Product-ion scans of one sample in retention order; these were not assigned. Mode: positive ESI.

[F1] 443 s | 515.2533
m/z 99.042   131; 110.072   135; 155.012   137; 177.001   125; 199.064   111; 200.993   133; 217.105   117; 222.902   137; 231.088   131; 239.082   163; 244.137   123; 247.147   117; 262.051   115; 271.155   125; 273.951   125; 300.904   163; 301.149   127; 319.893   121; 322.894   131; 331.148   147; 331.224   143; 332.231   111; 341.185   131; 343.216   147; 345.235   117; 370.665   123; 370.745   171; 385.098   123; 417.113   137; 464.257   169; 475.204   115; 486.039   127; 488.101   125; 498.032   149; 513.342   129; 515.252   999.

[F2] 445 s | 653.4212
m/z 89.061   79; 119.047   66; 129.062   59; 132.102   60; 137.134   89; 139.041   62; 140.140   54; 155.063   55; 183.096   84; 200.101   105; 217.070   56; 243.118   71; 245.135   58; 261.099   63; 269.184   61; 291.005   54; 297.241   70; 297.742   55; 305.211   56; 309.917   68; 313.087   69; 331.101   57; 343.230   59; 345.137   90; 373.220   68; 396.842   64; 424.879   56; 440.793   57; 441.173   62; 462.870   68; 590.726   63; 609.404   60; 615.353   68; 650.424   65; 651.442   63; 653.424   999.

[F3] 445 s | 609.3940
m/z 86.094   98; 96.921   100; 107.990   89; 111.038   98; 127.033   126; 133.084   85; 139.074   103; 143.121   92; 144.114   94; 147.069   89; 177.112   86; 193.126   88; 227.131   133; 229.130   98; 234.144   86; 239.048   95; 257.134   121; 259.851   115; 279.151   91; 283.027   98; 295.256   83; 303.020   104; 321.246   85; 327.234   148; 337.213   83; 374.213   88; 383.807   115; 384.427   88; 434.219   112; 471.964   94; 506.287   88; 565.325   91; 572.823   103; 586.333   133; 605.843   85; 609.397   999.

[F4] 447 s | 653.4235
m/z 118.080   59; 141.052   51; 174.051   51; 183.093   47; 195.140   39; 199.187   50; 245.123   45; 247.203   49; 303.135   45; 304.281   47; 316.196   47; 322.269   41; 325.216   40; 326.282   42; 327.223   42; 378.214   51; 381.847   39; 392.943   42; 400.850   42; 401.266   39; 427.066   43; 440.801   49; 461.814   42; 490.836   41; 498.791   44; 500.217   42; 510.967   42; 535.802   46; 540.154   45; 573.789   54; 610.378   40; 615.107   42; 622.356   42; 627.818   44; 651.914   45; 653.421   999.

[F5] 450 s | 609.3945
m/z 86.099   174; 185.157   130; 188.969   107; 204.958   141; 242.181   120; 246.866   105; 257.061   118; 281.181   118; 285.189   107; 286.960   111; 292.177   122; 294.178   168; 297.077   113; 300.878   134; 302.136   132; 302.895   103; 306.821   113; 309.211   107; 311.256   193; 315.193   118; 323.271   113; 335.120   183; 337.147   122; 338.861   113; 339.249   105; 340.240   120; 416.731   113; 455.204   109; 479.313   115; 495.219   120; 548.340   109; 552.318   115; 568.340   111; 582.474   118; 604.381   107; 609.399   999.

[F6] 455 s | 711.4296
m/z 115.086   88; 127.148   81; 132.951   126; 133.029   88; 139.071   75; 143.121   84; 163.109   87; 164.929   112; 221.131   91; 270.317   84; 343.204   100; 349.263   78; 359.110   87; 360.086   91; 374.856   105; 385.273   97; 399.202   109; 424.219   90; 432.840   79; 437.119   96; 458.275   91; 462.848   78; 466.667   96; 494.759   93; 553.771   88; 570.755   73; 580.843   73; 611.783   78; 649.474   85; 655.374   79; 696.442   75; 708.445   97; 708.495   148; 708.603   84; 709.427   87; 711.430   999.

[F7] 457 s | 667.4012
m/z 120.986   89; 127.107   84; 155.073   84; 162.990   110; 172.079   108; 183.096   116; 214.125   129; 248.029   84; 249.101   103; 301.151   111; 314.304   92; 354.091   84; 356.947   94; 358.180   94; 361.855   84; 362.273   94; 366.292   97; 382.832   92; 392.179   86; 400.132   90; 415.973   84; 440.945   87; 497.234   90; 504.271   90; 519.129   102; 537.814   105; 561.357   90; 609.464   90; 610.319   89; 617.367   108; 619.161   107; 630.730   97; 664.406   86; 664.461   132; 664.900   102; 667.399   999.

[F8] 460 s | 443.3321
m/z 109.098   92; 125.131   95; 129.101   204; 130.042   99; 134.037   131; 135.001   107; 142.973   116; 159.014   100; 159.072   105; 166.927   104; 173.095   104; 191.105   171; 197.052   111; 207.055   90; 213.169   114; 233.156   118; 237.107   104; 238.225   93; 240.942   88; 251.028   90; 254.911   93; 301.206   97; 309.214   107; 319.200   102; 335.212   111; 341.225   88; 341.255   90; 345.850   112; 353.238   92; 359.230   88; 393.716   93; 409.273   99; 411.186   99; 417.153   88; 441.423   105; 443.332   999.

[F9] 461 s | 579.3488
m/z 111.052   74; 133.084   98; 175.002   85; 184.981   61; 193.101   71; 214.952   61; 219.049   85; 243.048   78; 248.937   62; 265.149   70; 268.126   73; 279.194   80; 301.138   107; 302.145   74; 331.220   83; 333.046   64; 337.282   80; 342.170   76; 351.839   78; 353.208   61; 355.195   61; 360.852   69; 365.155   75; 367.152   76; 371.189   69; 396.965   61; 398.872   62; 405.190   69; 407.197   74; 466.113   70; 493.301   88; 502.826   98; 576.413   240; 576.457   64; 577.413   108; 579.349   999.

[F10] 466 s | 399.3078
m/z 113.962   80; 115.964   106; 133.975   161; 138.856   95; 149.109   80; 153.087   102; 189.125   88; 197.075   87; 208.126   95; 211.096   106; 221.155   90; 225.895   116; 229.079   85; 232.938   92; 248.020   95; 262.936   92; 273.155   95; 273.191   99; 283.264   104; 293.159   94; 296.299   116; 297.172   108; 311.295   76; 314.230   104; 317.289   99; 325.252   142; 331.216   82; 339.216   94; 343.189   134; 343.223   156; 373.971   101; 379.308   158; 381.074   90; 385.152   106; 395.975   92; 399.309   999.

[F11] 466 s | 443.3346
m/z 81.067   66; 105.070   99; 120.984   65; 123.118   67; 124.086   55; 125.067   77; 133.111   58; 143.090   64; 174.038   61; 177.054   60; 211.035   76; 218.937   58; 221.805   58; 225.077   58; 231.139   60; 254.096   67; 268.960   61; 271.089   58; 276.996   67; 288.127   59; 300.878   60; 325.220   66; 327.238   65; 339.209   89; 341.240   58; 342.251   60; 359.242   94; 373.268   72; 381.198   61; 381.851   88; 384.224   64; 385.835   57; 392.821   63; 399.083   57; 441.276   57; 443.333   999.

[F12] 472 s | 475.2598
m/z 96.105   38; 101.132   47; 119.089   41; 120.997   40; 132.974   37; 138.900   46; 153.010   37; 161.135   39; 169.043   72; 171.041   41; 172.087   38; 175.074   46; 177.131   37; 181.041   46; 189.092   82; 190.100   191; 191.102   84; 192.094   43; 193.068   47; 215.176   38; 225.067   999; 226.072   245; 227.065   281; 231.084   38; 233.190   57; 251.053   46; 278.901   62; 284.216   47; 295.219   41; 300.899   38; 339.224   38; 388.232   41; 389.196   37; 390.865   37; 465.770   50; 473.408   51.

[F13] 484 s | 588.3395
m/z 86.070   397; 95.086   333; 146.063   378; 152.006   391; 158.964   314; 174.907   352; 194.020   320; 206.892   365; 214.009   378; 219.177   999; 226.152   327; 232.125   320; 240.918   416; 244.855   327; 245.939   327; 255.060   371; 268.979   410; 287.193   320; 292.187   378; 301.139   365; 311.154   378; 320.263   327; 370.179   487; 371.239   512; 393.298   448; 458.850   435; 475.985   455; 481.836   397; 489.325   327; 507.652   403; 519.261   922; 541.338   480; 558.013   397; 558.069   416; 559.025   320; 588.335   948.

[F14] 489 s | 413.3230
m/z 80.061   79; 119.087   74; 136.063   130; 140.074   56; 140.958   53; 140.986   55; 142.159   71; 173.132   54; 184.133   71; 193.043   53; 209.076   54; 215.089   66; 215.257   75; 219.137   74; 228.112   74; 230.785   62; 237.055   53; 239.098   53; 240.921   83; 242.287   100; 242.909   49; 243.070   67; 253.117   63; 255.136   61; 278.935   51; 291.063   71; 300.888   70; 313.174   52; 320.886   67; 338.865   52; 343.156   54; 357.199   61; 367.282   53; 406.019   67; 411.327   59; 413.323   999.

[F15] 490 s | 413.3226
m/z 71.075   88; 111.042   112; 119.086   104; 137.065   90; 142.938   66; 142.992   75; 143.083   99; 144.814   77; 145.104   85; 167.989   82; 210.047   109; 213.064   82; 221.788   98; 223.907   82; 235.018   88; 242.293   90; 253.140   79; 264.981   104; 268.093   83; 274.857   90; 278.906   83; 299.036   93; 300.885   104; 309.221   101; 327.229   94; 345.236   68; 357.191   96; 366.334   96; 367.297   109; 369.258   83; 379.253   75; 386.066   120; 388.142   87; 394.300   83; 411.278   68; 413.325   999.

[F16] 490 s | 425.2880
m/z 80.949   69; 85.084   68; 119.050   64; 127.110   49; 135.117   51; 142.074   54; 151.116   57; 163.002   66; 164.215   50; 174.148   65; 178.079   45; 200.928   56; 202.087   60; 205.049   54; 215.101   46; 219.900   52; 222.911   95; 223.907   48; 226.906   47; 239.177   60; 240.930   48; 249.170   62; 279.115   46; 299.255   74; 300.254   49; 301.114   72; 301.156   59; 320.858   50; 321.214   60; 324.327   73; 327.286   54; 339.216   46; 342.266   51; 369.204   55; 423.295   47; 425.287   999.

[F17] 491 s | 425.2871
m/z 84.082   83; 91.059   140; 94.073   128; 97.105   84; 98.987   133; 105.068   125; 109.102   118; 123.116   106; 142.950   96; 147.096   88; 161.071   120; 162.979   101; 166.921   101; 174.043   86; 183.010   95; 204.127   100; 213.076   106; 222.907   83; 238.023   88; 240.917   95; 259.172   100; 284.087   96; 296.200   113; 299.251   113; 301.116   86; 312.874   118; 313.198   106; 318.082   95; 324.231   93; 324.324   88; 337.189   118; 339.235   110; 355.086   106; 366.109   93; 374.002   120; 425.284   999.

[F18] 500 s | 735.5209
m/z 89.070   153; 97.103   172; 109.100   161; 136.061   135; 149.094   159; 171.106   219; 195.004   127; 207.215   151; 218.987   169; 239.005   140; 248.015   185; 259.130   196; 276.338   201; 280.072   148; 291.219   130; 322.912   137; 327.292   143; 337.111   243; 347.197   127; 358.854   140; 373.242   151; 394.130   156; 405.222   169; 410.972   127; 475.200   164; 498.791   193; 503.250   145; 546.953   132; 555.101   153; 563.507   156; 565.511   278; 672.452   135; 684.907   145; 705.468   130; 733.522   151; 735.517   999.

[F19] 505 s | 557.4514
m/z 301.211   999; 302.214   238; 519.257   56.

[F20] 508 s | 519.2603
m/z 121.099   74; 123.015   84; 136.060   62; 167.058   106; 168.141   79; 169.055   69; 182.027   60; 184.031   63; 189.056   71; 210.144   61; 217.079   64; 239.106   76; 239.873   62; 248.182   81; 252.877   67; 257.035   62; 261.102   63; 269.147   64; 277.191   68; 281.054   76; 299.061   68; 301.212   61; 307.109   67; 344.225   70; 351.246   68; 355.322   74; 378.916   79; 397.844   71; 407.233   61; 449.348   72; 453.318   77; 471.381   72; 482.303   69; 516.384   150; 517.371   102; 519.261   999.

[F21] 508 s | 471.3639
m/z 95.082   59; 114.092   56; 133.098   69; 137.067   58; 139.071   64; 142.952   57; 179.179   51; 181.084   51; 193.118   52; 197.971   58; 200.032   51; 209.197   53; 217.082   58; 222.024   77; 234.134   58; 238.848   60; 240.911   56; 242.853   59; 248.960   52; 251.052   120; 253.092   50; 269.073   53; 279.124   67; 307.107   151; 307.148   68; 320.138   60; 345.798   60; 359.283   52; 377.219   53; 395.394   53; 399.269   56; 419.224   56; 469.236   72; 469.319   109; 469.376   52; 471.365   999.

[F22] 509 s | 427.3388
m/z 84.084   76; 109.102   113; 131.055   63; 170.996   56; 175.036   56; 182.094   65; 207.100   75; 216.181   60; 220.936   58; 254.244   67; 255.072   57; 256.303   69; 267.176   76; 280.042   62; 284.092   60; 299.262   59; 302.124   75; 315.118   76; 315.196   66; 319.925   55; 324.331   168; 327.227   55; 327.288   84; 329.296   57; 331.213   78; 332.217   60; 354.236   59; 358.270   66; 371.197   64; 381.272   57; 384.314   59; 399.210   55; 425.309   74; 425.436   57; 425.485   107; 427.340   999.

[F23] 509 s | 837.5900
m/z 136.068   97; 140.067   103; 164.926   95; 211.125   87; 216.924   112; 216.974   91; 291.246   101; 301.216   95; 308.194   108; 322.872   95; 339.212   99; 352.977   108; 361.218   125; 366.120   116; 373.235   99; 378.397   89; 400.931   87; 437.244   101; 476.813   103; 520.248   87; 557.426   87; 617.184   95; 619.735   87; 638.818   110; 686.984   93; 730.793   89; 738.320   101; 751.814   114; 767.473   103; 781.502   131; 782.799   95; 817.401   89; 817.742   89; 834.718   95; 834.862   112; 837.590   999.

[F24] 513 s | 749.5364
m/z 89.055   42; 95.088   31; 124.077   45; 133.084   29; 135.013   42; 151.008   32; 169.153   36; 177.112   32; 189.018   31; 195.003   102; 204.011   31; 243.212   32; 298.266   30; 301.012   34; 311.294   34; 351.255   39; 419.250   59; 433.242   32; 435.272   35; 437.184   39; 447.147   42; 508.333   30; 528.108   34; 555.363   29; 579.529   80; 623.025   33; 638.226   39; 656.810   40; 671.478   30; 682.167   41; 686.765   30; 730.997   36; 746.490   30; 747.058   33; 747.433   31; 749.538   999.

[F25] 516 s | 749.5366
m/z 97.099   82; 124.120   76; 132.074   106; 137.127   91; 156.135   90; 177.118   74; 182.924   78; 196.004   80; 203.171   71; 208.206   82; 231.090   79; 243.839   74; 275.097   90; 287.018   105; 295.916   74; 298.902   86; 333.180   125; 343.226   78; 351.266   86; 353.066   79; 353.261   74; 376.312   74; 383.955   83; 391.317   115; 434.770   75; 480.955   80; 485.289   91; 507.334   80; 540.612   93; 577.313   75; 579.474   76; 579.533   180; 580.532   101; 581.102   82; 704.882   91; 749.534   999.

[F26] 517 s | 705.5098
m/z 184.892   53; 195.004   45; 218.931   42; 234.086   56; 249.154   48; 301.102   50; 311.298   48; 328.235   48; 330.663   67; 343.215   50; 347.290   61; 348.090   51; 349.230   77; 350.267   44; 350.762   58; 351.252   56; 373.242   50; 403.219   43; 404.342   49; 406.355   47; 423.229   42; 428.719   57; 439.504   44; 442.723   45; 447.164   47; 506.117   60; 581.002   56; 589.350   55; 614.796   45; 641.167   46; 701.445   45; 703.432   51; 703.479   56; 703.759   48; 703.975   60; 705.512   999.

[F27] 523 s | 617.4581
m/z 96.923   41; 125.987   51; 126.009   45; 144.078   48; 153.082   46; 158.046   46; 212.917   44; 229.989   41; 245.116   42; 247.937   40; 270.719   50; 280.891   41; 287.944   47; 289.943   43; 290.932   40; 291.232   47; 309.956   55; 315.217   41; 318.143   39; 324.668   42; 331.955   101; 335.121   39; 351.965   93; 376.165   40; 390.873   40; 393.969   60; 413.977   120; 414.962   45; 455.984   98; 475.996   55; 477.989   135; 532.012   43; 540.005   161; 558.021   63; 615.407   63; 617.457   999.

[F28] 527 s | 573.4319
m/z 110.103   65; 132.006   67; 163.007   56; 166.024   51; 191.040   62; 202.905   58; 213.004   58; 231.172   56; 248.229   83; 263.868   64; 293.208   61; 294.157   53; 298.879   50; 301.136   70; 301.212   90; 301.872   55; 302.131   57; 315.224   59; 317.228   55; 327.232   72; 351.253   62; 353.268   52; 364.035   59; 382.231   53; 399.047   51; 407.767   54; 461.130   57; 477.208   61; 501.378   61; 507.316   59; 526.853   55; 534.298   57; 566.100   53; 570.530   55; 571.404   66; 573.431   999.

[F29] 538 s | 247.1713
m/z 107.062   170; 108.067   122; 124.089   999; 125.094   225; 131.064   110; 136.077   85; 137.060   81; 138.130   64; 147.842   133; 148.091   458; 149.089   97; 152.996   111; 155.968   90; 165.113   161; 190.130   78; 206.141   80; 207.127   78; 219.123   60; 245.124   71.

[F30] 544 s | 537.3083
m/z 80.949   99; 130.085   124; 137.057   95; 138.905   118; 151.062   114; 162.901   114; 179.182   132; 184.890   161; 208.134   99; 211.229   126; 226.071   101; 251.160   108; 252.068   114; 256.260   308; 283.253   168; 284.291   161; 284.811   103; 311.203   137; 311.303   130; 327.230   95; 333.307   101; 335.008   95; 343.215   128; 353.178   108; 371.112   95; 371.173   103; 398.070   130; 473.169   108; 481.918   128; 482.263   101; 485.446   93; 491.219   91; 498.693   110; 534.366   97; 535.326   260; 537.310   999.

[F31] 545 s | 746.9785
m/z 89.058   158; 107.965   103; 133.095   95; 141.050   99; 144.074   78; 155.068   81; 174.035   78; 175.097   85; 195.005   205; 199.089   107; 233.004   121; 244.843   84; 247.206   105; 291.236   80; 292.241   110; 295.154   83; 311.206   109; 315.165   89; 327.227   91; 340.165   89; 365.287   94; 375.196   98; 394.043   80; 417.299   77; 437.148   84; 453.279   92; 453.783   81; 512.298   77; 548.688   77; 551.487   135; 559.328   77; 631.370   83; 655.516   87; 680.921   87; 702.363   91; 746.978   999.

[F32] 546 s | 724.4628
m/z 104.070   107; 115.075   105; 133.087   247; 151.152   112; 166.089   114; 174.991   114; 179.184   103; 205.139   120; 210.120   144; 231.184   114; 242.851   116; 269.161   109; 282.977   111; 287.145   114; 309.231   114; 329.276   122; 339.150   116; 407.205   114; 407.357   109; 425.419   107; 441.239   116; 451.190   105; 456.956   120; 498.236   136; 529.795   114; 537.293   111; 551.501   103; 553.509   146; 659.421   101; 680.071   109; 685.437   358; 686.425   112; 704.544   118; 721.457   138; 722.470   118; 724.462   999.

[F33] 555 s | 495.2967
m/z 95.045   101; 105.027   137; 135.119   126; 158.967   97; 179.184   130; 184.889   162; 193.015   128; 202.899   101; 224.904   110; 228.132   88; 229.232   87; 244.849   88; 244.930   94; 247.065   88; 260.861   112; 262.847   90; 277.327   133; 286.926   103; 300.885   123; 301.050   103; 313.293   99; 315.193   97; 323.251   103; 327.227   114; 359.241   103; 369.120   119; 381.324   188; 382.332   85; 399.789   83; 419.023   88; 438.171   81; 441.803   81; 452.235   103; 492.299   121; 493.411   105; 495.298   999.

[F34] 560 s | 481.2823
m/z 129.108   104; 135.117   121; 153.055   116; 159.958   104; 163.157   114; 176.985   143; 177.006   104; 181.084   98; 191.109   100; 200.207   98; 218.999   100; 228.234   98; 244.833   108; 249.182   170; 269.087   118; 291.114   139; 305.093   96; 323.212   108; 323.244   92; 332.299   114; 335.998   96; 337.910   127; 339.245   127; 341.226   114; 341.281   114; 343.226   96; 361.339   114; 363.250   118; 405.314   120; 425.231   110; 447.429   100; 460.183   125; 461.135   92; 478.347   125; 479.329   102; 481.282   999.

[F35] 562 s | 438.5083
m/z 80.948   78; 95.093   76; 113.964   75; 135.045   83; 149.029   67; 153.094   86; 169.042   91; 191.068   75; 195.107   90; 201.137   65; 205.046   65; 207.966   79; 221.146   63; 223.111   79; 233.083   64; 251.174   73; 269.257   75; 270.325   64; 281.289   69; 299.268   67; 302.170   80; 303.155   85; 316.169   70; 325.230   73; 327.237   104; 327.290   70; 328.246   81; 356.329   63; 357.208   80; 373.235   73; 375.304   75; 389.246   65; 395.323   80; 411.822   75; 436.192   64; 438.509   999.

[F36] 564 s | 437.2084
m/z 81.068   204; 109.106   215; 124.093   211; 146.928   230; 150.065   197; 158.967   339; 162.913   182; 165.073   179; 186.228   182; 198.990   200; 199.155   190; 200.994   175; 207.139   200; 222.910   175; 227.079   197; 233.098   208; 253.212   215; 262.913   190; 267.101   175; 267.159   226; 267.221   215; 268.337   226; 270.157   241; 270.318   244; 283.118   186; 287.240   190; 299.265   230; 301.117   379; 347.224   197; 348.874   273; 356.284   197; 361.961   179; 394.306   186; 395.297   215; 403.138   211; 437.205   999.

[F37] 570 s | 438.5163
m/z 50.039   89; 90.976   97; 97.104   110; 135.119   110; 136.063   97; 140.072   88; 159.112   91; 196.130   86; 213.130   100; 214.103   83; 216.937   109; 223.103   92; 225.174   86; 233.194   112; 236.102   103; 237.093   82; 240.269   88; 242.183   80; 242.291   86; 246.122   95; 250.007   97; 266.159   100; 269.164   85; 273.079   95; 287.201   83; 300.281   136; 301.195   117; 303.129   171; 305.269   109; 309.252   95; 329.251   83; 329.655   85; 349.185   85; 371.182   80; 393.989   106; 438.518   999.

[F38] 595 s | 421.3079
m/z 92.055   76; 101.054   103; 120.964   72; 123.111   100; 136.068   65; 138.907   75; 146.980   85; 149.036   141; 152.991   65; 157.100   76; 167.081   90; 184.893   119; 191.037   73; 198.873   106; 198.993   73; 212.079   73; 221.069   83; 237.116   76; 238.115   75; 255.101   65; 262.217   66; 279.001   68; 303.019   65; 309.182   133; 310.178   82; 319.314   65; 321.145   129; 322.144   66; 335.200   116; 361.275   86; 364.213   65; 365.247   355; 365.310   68; 366.249   153; 419.226   88; 421.309   999.

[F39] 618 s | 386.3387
m/z 109.101   56; 115.030   51; 123.115   49; 155.083   52; 158.020   61; 166.120   43; 176.078   48; 177.119   57; 183.995   46; 184.022   48; 185.134   66; 189.124   73; 193.009   51; 213.046   45; 215.123   49; 231.147   45; 233.085   41; 262.088   51; 270.048   60; 272.123   46; 289.169   45; 292.202   55; 311.166   60; 322.310   44; 339.343   48; 342.172   55; 343.390   62; 344.138   57; 345.132   59; 357.178   44; 360.145   44; 370.308   55; 371.315   103; 384.253   49; 384.444   45; 386.341   999.

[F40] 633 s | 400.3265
m/z 79.042   100; 107.040   62; 124.082   76; 157.051   90; 157.098   72; 162.983   62; 170.987   65; 172.125   90; 179.137   72; 187.095   85; 191.094   60; 198.982   71; 203.051   62; 207.108   66; 211.137   77; 218.853   62; 232.960   78; 233.057   62; 235.119   70; 244.166   60; 245.065   60; 246.105   62; 261.096   65; 283.117   64; 284.240   85; 286.186   64; 295.167   67; 335.307   75; 343.192   98; 344.199   74; 355.150   81; 379.286   70; 380.290   96; 381.295   78; 398.260   61; 400.327   999.

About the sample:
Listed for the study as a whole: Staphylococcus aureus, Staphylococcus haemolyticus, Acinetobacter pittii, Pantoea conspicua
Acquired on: maXis
Sample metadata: method: C18 reversed phase, positive mode, maXis Impact; material: bacterial isolate extract; extract: 50% methanol
Project: Metabolome vs Metagenome Project
Tags: Bacteria, ISS
MassIVE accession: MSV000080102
